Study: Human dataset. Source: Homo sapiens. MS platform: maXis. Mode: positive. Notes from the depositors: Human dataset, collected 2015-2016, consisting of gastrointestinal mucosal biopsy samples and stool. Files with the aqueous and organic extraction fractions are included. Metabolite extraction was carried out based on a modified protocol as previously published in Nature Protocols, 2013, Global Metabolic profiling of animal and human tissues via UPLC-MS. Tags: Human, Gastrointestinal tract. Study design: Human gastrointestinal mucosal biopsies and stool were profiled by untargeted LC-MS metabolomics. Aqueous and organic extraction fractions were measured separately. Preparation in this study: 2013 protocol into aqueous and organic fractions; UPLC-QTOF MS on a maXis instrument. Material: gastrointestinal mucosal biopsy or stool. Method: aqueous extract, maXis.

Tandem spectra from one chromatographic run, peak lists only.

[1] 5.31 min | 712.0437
```text
129.1014 = 68.6
183.0791 = 43.7
201.0867 = 43.7
240.0980 = 100.0
244.1298 = 29.2
258.1091 = 75.8
260.0857 = 33.9
357.1768 = 31.2
358.1746 = 29.3
359.1521 = 37.4
```

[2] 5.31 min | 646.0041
```text
110.0687 = 31.9
129.1039 = 16.4
213.0838 = 20.0
229.1158 = 20.6
300.9144 = 19.8
501.2654 = 14.9
502.2997 = 16.2
535.9552 = 15.3
554.8669 = 15.3
644.0052 = 100.0
```

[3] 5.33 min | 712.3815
```text
129.1019 = 28.7
183.0781 = 33.4
240.0964 = 100.0
258.1115 = 49.7
313.1445 = 25.2
315.1631 = 31.2
331.1561 = 23.2
357.1753 = 54.6
402.2769 = 23.4
428.2091 = 23.0
```

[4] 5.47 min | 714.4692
```text
110.0715 = 19.4
120.0828 = 49.0
129.1023 = 100.0
136.0773 = 25.5
159.0916 = 18.3
187.1452 = 34.7
195.1114 = 26.6
260.1055 = 25.3
300.1158 = 23.9
622.0191 = 17.9
```

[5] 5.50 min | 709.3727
```text
102.0570 = 31.3
120.0828 = 60.4
129.1009 = 100.0
136.0769 = 48.0
156.0719 = 26.4
201.1224 = 27.1
228.1094 = 25.3
229.1192 = 32.8
269.1442 = 31.3
353.1680 = 25.6
```

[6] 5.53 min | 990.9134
```text
110.0742 = 37.0
120.0845 = 38.9
129.1019 = 100.0
143.1181 = 64.9
173.1270 = 44.5
226.1188 = 34.4
414.2320 = 51.4
593.3179 = 87.9
593.8190 = 44.1
594.3225 = 37.8
```

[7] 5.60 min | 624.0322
```text
393.9701 = 3.8
475.9926 = 3.2
477.9875 = 6.8
540.0048 = 13.7
558.0184 = 5.2
622.0294 = 100.0
```

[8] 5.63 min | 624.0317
```text
455.9902 = 3.1
477.9888 = 5.3
540.0051 = 11.5
558.0165 = 4.5
622.0287 = 100.0
```

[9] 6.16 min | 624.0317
```text
455.9863 = 4.5
477.9907 = 6.8
540.0084 = 16.4
541.0092 = 3.1
558.0177 = 4.6
622.0291 = 100.0
624.0303 = 3.0
```

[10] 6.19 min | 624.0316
```text
455.9880 = 3.3
477.9885 = 4.4
540.0046 = 12.1
558.0150 = 4.4
622.0284 = 100.0
```

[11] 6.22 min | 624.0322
```text
393.9683 = 4.4
413.9797 = 3.4
475.9928 = 3.0
477.9900 = 4.3
540.0045 = 14.3
558.0155 = 4.7
622.0291 = 100.0
```

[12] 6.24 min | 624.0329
```text
393.9685 = 3.1
475.9965 = 3.7
477.9881 = 5.9
540.0068 = 14.1
558.0175 = 3.7
622.0287 = 100.0
```
